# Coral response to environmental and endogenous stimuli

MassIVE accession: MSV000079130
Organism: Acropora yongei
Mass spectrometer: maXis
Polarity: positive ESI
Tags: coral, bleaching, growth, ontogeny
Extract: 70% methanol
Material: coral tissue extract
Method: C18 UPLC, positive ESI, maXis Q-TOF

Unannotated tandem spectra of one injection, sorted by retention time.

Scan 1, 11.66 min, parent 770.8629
strong (>30%): 226.953 362.928
medium (5-30%): 158.967 184.076 227.955 294.937 430.916 566.895 634.874
weak (<5%): 129.991 134.022 184.110 249.106 363.919 436.861 492.918 762.781

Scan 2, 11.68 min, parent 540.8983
strong (>30%): 129.988 135.002 158.967 200.952
medium (5-30%): 131.909 132.967 132.990 197.976 198.958 243.960 265.961 270.998 275.892 315.891 404.914 420.878 441.135 496.339 506.289 538.380 538.584 539.324

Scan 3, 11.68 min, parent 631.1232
strong (>30%): 158.965 226.951
medium (5-30%): 135.003 162.942 179.100 227.953 294.936 336.944 352.895 371.176 377.235 405.290 414.302 423.193 430.912 457.085 497.355 534.829 629.425
weak (<5%): 200.956 265.961 362.925

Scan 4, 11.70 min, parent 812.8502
strong (>30%): 150.129 226.952 362.927 401.931 472.892 540.889 608.874
medium (5-30%): 151.136 242.918 243.944 265.970 270.988 430.909 448.901 469.919 474.948 498.894 627.169 658.777 673.890 809.699 810.447

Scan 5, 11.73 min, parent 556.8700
strong (>30%): 158.963 216.925 226.951
medium (5-30%): 123.092 175.960 200.950 201.950 217.930 218.918 226.923 261.066 270.271 298.914 299.192 325.093 336.927 352.895 354.905 366.908 436.269 469.277 554.368

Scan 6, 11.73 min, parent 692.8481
strong (>30%): 200.953 226.952
medium (5-30%): 133.985 207.955 216.926 227.955 265.963 268.967 298.918 310.926 333.286 336.923 348.984 352.904 353.916 362.923 424.138 427.341 466.823 487.902 534.823 653.801

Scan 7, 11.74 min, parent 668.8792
strong (>30%): 226.952 362.926 566.896
medium (5-30%): 160.964 200.953 270.985 294.940 339.292 394.892 396.217 406.961 430.913 432.919 462.868 474.954 488.855 492.324 498.893 540.886 561.014 567.879 666.654

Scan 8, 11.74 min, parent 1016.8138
strong (>30%): 135.007 226.949 472.904 608.883 678.905
medium (5-30%): 294.931 294.959 317.196 354.893 362.927 404.913 406.960 430.918 469.923 541.914 614.961 676.862 690.495 708.846 770.911 774.828 881.812

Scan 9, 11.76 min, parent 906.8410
strong (>30%): 226.952 362.926 430.913 498.900 566.887
medium (5-30%): 158.967 294.945 362.989 430.972 431.051 431.914 432.922 434.521 435.172 447.893 456.220 503.859 512.252 608.873 634.869 702.849 748.833

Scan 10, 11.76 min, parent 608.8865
strong (>30%): 200.954 265.960 270.979 336.925 404.912
medium (5-30%): 171.100 226.952 243.947 263.124 273.079 294.939 350.275 362.922 383.304 401.931 403.193 405.918 406.933 407.934 443.922 515.885 540.865

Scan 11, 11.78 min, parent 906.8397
strong (>30%): 226.952 362.927 430.914 498.908 566.889
medium (5-30%): 158.966 216.925 227.958 268.933 270.978 294.940 363.927 415.277 432.969 472.908 492.942 499.927 627.780 634.881 702.906 704.524 767.992

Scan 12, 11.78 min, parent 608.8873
strong (>30%): 200.954
medium (5-30%): 124.104 129.990 135.005 158.966 165.089 197.972 226.953 240.057 243.938 249.183 265.965 268.950 270.977 294.941 298.925 358.877 366.911 446.936 473.298 521.281 578.849
